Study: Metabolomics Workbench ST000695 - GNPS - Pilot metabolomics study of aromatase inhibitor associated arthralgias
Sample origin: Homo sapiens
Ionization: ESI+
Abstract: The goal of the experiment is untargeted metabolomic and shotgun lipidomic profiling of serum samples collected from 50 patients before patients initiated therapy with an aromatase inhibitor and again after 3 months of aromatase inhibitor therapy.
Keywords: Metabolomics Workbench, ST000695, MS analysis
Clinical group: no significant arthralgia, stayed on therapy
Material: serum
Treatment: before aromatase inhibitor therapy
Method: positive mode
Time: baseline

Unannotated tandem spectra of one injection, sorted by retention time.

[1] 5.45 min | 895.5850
(184.072,14%); (701.560,100%); (895.589,18%).

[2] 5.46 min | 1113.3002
(540.481,3%); (621.355,2%); (664.460,13%); (701.566,3%); (723.538,72%); (724.542,10%); (725.543,2%); (739.510,4%); (802.489,4%); (802.521,4%); (919.566,2%); (1082.306,8%); (1113.305,100%).

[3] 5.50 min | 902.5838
(339.290,4%); (625.519,100%); (885.551,14%); (902.575,26%).

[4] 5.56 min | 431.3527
(116.967,21%); (134.973,5%); (151.074,8%); (164.114,7%); (165.054,6%); (165.090,9%); (166.096,10%); (167.069,31%); (189.091,5%); (195.035,57%); (221.120,5%); (237.084,100%); (403.357,4%); (413.343,5%).

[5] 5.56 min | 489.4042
(59.062,15%); (116.967,1%); (134.983,1%); (195.036,17%); (237.080,8%); (294.990,2%); (295.159,2%); (328.260,7%); (392.340,3%); (429.372,4%); (431.350,1%); (489.405,100%).

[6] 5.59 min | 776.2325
(184.073,20%); (223.062,5%); (267.000,3%); (281.051,13%); (297.083,6%); (341.018,14%); (355.070,37%); (371.102,34%); (429.089,17%); (445.123,20%); (503.108,13%); (519.138,5%); (741.196,15%); (776.234,100%).

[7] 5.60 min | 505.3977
(59.063,55%); (59.086,3%); (444.971,2%); (505.401,100%).

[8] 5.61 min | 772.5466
(184.073,14%); (529.481,1%); (653.475,3%); (711.525,1%); (712.543,13%); (770.095,1%); (772.548,100%).

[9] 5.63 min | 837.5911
(184.073,14%); (577.516,11%); (777.500,2%); (778.531,8%); (779.544,100%); (837.598,14%).

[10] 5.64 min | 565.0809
(116.969,6%); (195.035,29%); (268.947,6%); (310.999,6%); (329.008,15%); (371.054,100%).

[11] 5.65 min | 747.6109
(86.099,2%); (124.998,2%); (125.006,2%); (184.073,60%); (491.374,3%); (689.560,56%); (747.600,100%).

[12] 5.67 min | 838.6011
(184.074,12%); (578.537,8%); (780.555,100%); (838.602,23%).

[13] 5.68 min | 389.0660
(116.968,26%); (134.979,4%); (152.989,2%); (195.036,100%); (371.055,19%); (389.066,7%).

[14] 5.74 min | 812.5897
(184.074,19%); (754.536,100%); (812.599,34%).

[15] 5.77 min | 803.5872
(219.175,100%); (220.178,77%); (221.181,17%); (730.468,3%); (786.531,28%).

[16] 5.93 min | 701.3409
(86.097,8%); (184.073,100%); (184.094,4%); (683.539,5%).

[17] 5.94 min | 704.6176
(86.097,3%); (125.000,5%); (184.072,100%); (185.075,40%); (686.565,9%); (702.311,5%).

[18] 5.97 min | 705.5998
(125.000,2%); (184.073,100%); (185.076,36%); (186.078,15%); (687.570,4%); (703.323,2%).

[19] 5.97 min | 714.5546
(184.074,38%); (520.513,3%); (542.491,21%); (573.486,13%); (666.486,37%); (679.573,2%); (703.568,100%); (714.555,24%).

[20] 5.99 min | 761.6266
(184.073,25%); (703.575,100%); (761.626,16%).

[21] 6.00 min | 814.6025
(184.073,13%); (756.553,100%); (814.602,21%).

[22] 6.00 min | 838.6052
(184.073,11%); (780.553,100%); (838.604,18%).

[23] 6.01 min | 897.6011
(184.073,17%); (703.573,100%); (897.598,23%).

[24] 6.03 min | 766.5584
(184.074,15%); (542.490,2%); (583.470,2%); (625.517,6%); (645.489,2%); (666.474,2%); (703.570,7%); (704.578,5%); (707.456,4%); (725.556,13%); (726.557,6%); (757.548,2%); (758.557,2%); (766.561,100%).

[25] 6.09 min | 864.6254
(184.073,10%); (806.568,100%); (864.613,26%).

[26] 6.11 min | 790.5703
(184.073,10%); (369.351,29%); (386.379,1%); (404.389,11%); (607.466,1%); (649.540,4%); (731.463,2%); (732.555,1%); (732.603,1%); (756.565,1%); (780.551,1%); (781.553,1%); (782.570,2%); (790.570,100%).

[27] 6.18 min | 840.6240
(184.073,11%); (782.569,100%).

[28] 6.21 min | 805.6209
(146.981,5%); (184.073,100%); (600.509,8%); (621.487,14%); (622.487,44%); (645.488,4%); (745.476,8%); (746.483,51%); (747.560,5%); (769.474,5%); (782.571,32%); (784.581,4%); (787.602,4%); (802.960,4%).

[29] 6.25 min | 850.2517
(184.074,7%); (281.050,8%); (297.089,4%); (299.062,4%); (341.021,9%); (355.070,39%); (371.101,29%); (429.088,24%); (445.123,15%); (503.098,6%); (519.139,4%); (577.120,5%); (815.212,21%); (850.247,100%).

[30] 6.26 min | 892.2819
(59.062,10%); (86.094,1%); (184.069,14%); (478.341,4%); (551.311,6%); (833.551,8%); (833.606,24%); (892.272,100%).

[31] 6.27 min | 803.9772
(184.074,57%); (185.077,5%); (782.569,91%); (783.574,100%); (784.574,19%).

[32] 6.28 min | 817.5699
(184.074,63%); (185.077,9%); (645.493,13%); (758.553,6%); (759.573,45%); (769.490,21%); (782.572,11%); (783.579,18%); (784.570,16%); (806.567,100%); (807.571,29%); (808.572,38%); (809.584,34%); (810.586,19%).

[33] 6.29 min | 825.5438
(184.074,29%); (185.067,7%); (478.323,9%); (478.340,6%); (550.339,13%); (623.503,5%); (697.432,10%); (767.575,30%); (784.594,4%); (785.432,5%); (806.566,18%); (807.576,6%); (808.561,13%); (825.550,100%).

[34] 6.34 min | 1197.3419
(184.073,27%); (496.333,7%); (758.573,13%); (759.563,7%); (780.547,7%); (782.570,100%); (783.569,15%); (804.548,18%); (805.542,14%); (806.572,72%); (807.563,10%); (829.550,7%); (832.596,6%); (1197.340,16%).

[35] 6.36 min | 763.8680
(125.002,9%); (184.073,100%); (185.078,56%); (186.078,46%); (187.081,31%); (496.346,12%); (497.340,12%); (576.512,6%); (623.503,87%); (759.573,64%); (760.561,8%); (761.140,14%); (761.474,5%).

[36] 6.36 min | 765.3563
(184.072,4%); (579.530,4%); (579.549,3%); (580.539,4%); (623.504,12%); (624.507,100%).

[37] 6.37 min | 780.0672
(184.074,49%); (185.077,5%); (758.570,72%); (759.573,100%); (760.576,47%).

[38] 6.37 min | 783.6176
(86.098,3%); (125.000,6%); (184.073,100%); (185.076,41%); (496.340,2%); (497.344,2%); (781.060,14%).

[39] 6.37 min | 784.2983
(125.000,3%); (184.073,100%); (185.076,22%); (186.077,6%); (782.066,2%).

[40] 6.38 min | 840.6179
(184.073,11%); (782.569,100%); (840.623,16%).

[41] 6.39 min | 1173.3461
(184.072,11%); (758.567,42%); (759.579,9%); (760.573,2%); (780.545,10%); (781.547,3%); (782.567,100%); (783.568,8%); (804.545,7%); (805.539,4%); (806.565,40%); (807.575,3%); (830.576,3%); (1173.357,13%).

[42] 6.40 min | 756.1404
(86.097,3%); (184.072,100%); (185.076,8%); (737.586,2%).

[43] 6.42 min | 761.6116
(124.999,2%); (184.073,100%); (185.076,42%); (186.077,31%); (187.080,4%); (759.132,5%).

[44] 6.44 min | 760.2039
(86.097,2%); (125.000,4%); (184.073,100%); (185.076,21%); (186.077,2%); (757.133,2%).

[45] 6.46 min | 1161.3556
(184.072,10%); (758.567,88%); (759.569,10%); (780.548,11%); (781.552,8%); (782.565,100%); (783.568,7%); (784.579,3%); (804.547,4%); (805.543,4%); (806.565,19%).

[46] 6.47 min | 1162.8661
(184.073,11%); (758.567,100%); (759.567,54%); (760.572,4%); (782.565,22%); (783.569,15%); (784.581,21%); (785.583,9%); (808.579,46%); (809.584,22%).

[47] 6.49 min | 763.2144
(125.999,3%); (184.073,100%); (185.077,54%); (186.078,39%); (187.077,15%); (499.365,5%); (758.552,5%); (759.563,4%); (759.596,3%); (760.133,6%); (760.575,6%).

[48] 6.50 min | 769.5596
(184.073,38%); (579.534,10%); (580.539,100%); (597.485,10%); (626.521,3%); (628.531,13%); (721.476,14%); (752.559,8%); (758.569,88%); (759.577,9%); (760.548,4%); (760.576,11%); (761.577,8%); (762.596,7%).

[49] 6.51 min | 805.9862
(184.073,70%); (185.076,5%); (622.491,4%); (746.479,4%); (758.568,5%); (759.569,6%); (760.571,3%); (782.570,3%); (783.570,5%); (784.582,88%); (785.587,100%); (786.592,21%).

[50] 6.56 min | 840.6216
(184.073,11%); (782.570,100%); (840.623,22%).

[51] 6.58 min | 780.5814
(184.073,55%); (185.076,3%); (575.500,4%); (597.484,12%); (721.476,16%); (758.569,100%); (759.573,78%); (760.576,3%).

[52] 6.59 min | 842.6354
(184.073,11%); (784.585,100%); (842.637,17%).

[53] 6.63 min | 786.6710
(125.000,3%); (184.073,100%); (185.076,43%); (186.078,17%); (784.061,10%).

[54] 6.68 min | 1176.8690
(184.074,9%); (758.569,7%); (759.573,5%); (766.573,11%); (767.579,14%); (768.580,7%); (784.584,100%); (785.589,55%); (786.595,8%); (796.581,3%); (808.585,5%); (809.588,5%); (810.600,5%); (1176.856,8%).

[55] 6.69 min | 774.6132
(184.073,47%); (185.076,10%); (186.077,3%); (292.298,2%); (385.274,100%); (390.276,46%); (508.285,7%); (633.524,31%); (756.534,3%); (758.565,3%); (759.575,2%); (772.586,3%).

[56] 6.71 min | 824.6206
(184.073,17%); (766.573,100%); (824.616,59%).

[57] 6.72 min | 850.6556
(184.072,15%); (792.588,100%).

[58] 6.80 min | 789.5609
(184.073,100%); (185.077,9%); (186.076,5%); (437.310,5%); (730.485,33%); (731.605,77%); (760.585,11%); (761.596,8%); (768.594,30%); (769.592,19%); (772.584,8%); (782.580,6%); (784.581,15%); (786.597,5%).

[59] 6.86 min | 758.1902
(125.000,2%); (184.073,100%); (185.076,2%).

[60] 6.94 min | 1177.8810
(184.073,13%); (760.585,100%); (761.585,52%); (762.589,6%); (768.587,5%); (782.566,5%); (784.585,10%); (785.585,5%); (786.597,9%); (810.600,19%); (811.601,8%); (834.598,50%); (835.603,28%); (1177.872,12%).
